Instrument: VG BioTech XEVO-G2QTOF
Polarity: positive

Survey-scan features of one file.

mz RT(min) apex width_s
231.050 5.35 3.9e2 1
525.198 5.35 6.3e2 1
403.174 5.35 3.8e2 2
90.508 5.36 3.7e2 1
544.216 5.36 3.7e2 2
596.120 5.36 3.6e2 1
525.205 5.36 3.3e2 1
112.520 5.37 3.4e2 1
159.962 5.37 3.8e2 1
89.507 5.37 7.1e2 2
113.017 5.38 3.4e2 1
159.964 5.38 3.8e2 1
647.133 5.39 4.9e2 1
98.512 5.39 3.9e2 1
156.967 5.40 4.0e2 4
130.008 5.41 3.4e2 2
113.018 5.41 3.4e2 1
158.003 5.41 5.6e2 4
90.507 5.41 5.1e2 2
199.992 5.41 3.4e2 1
130.958 5.41 3.3e2 1
113.961 5.42 5.1e2 1
159.964 5.43 4.7e2 2
111.521 5.43 4.6e2 3
209.154 5.43 5.1e2 2
111.523 5.43 4.4e2 4
171.990 5.43 4.1e2 1
137.988 5.44 3.8e2 5
207.065 5.44 6.2e2 1
156.966 5.44 3.5e2 2
110.522 5.44 3.8e2 2
90.508 5.44 5.3e2 1
159.967 5.44 3.6e2 2
163.111 5.45 5.4e2 1
96.962 5.45 5.1e2 1
366.042 5.45 3.3e2 1
199.989 5.46 6.0e2 1
171.149 5.46 3.7e2 3
163.113 5.46 7.1e2 2
366.037 5.47 3.6e2 1
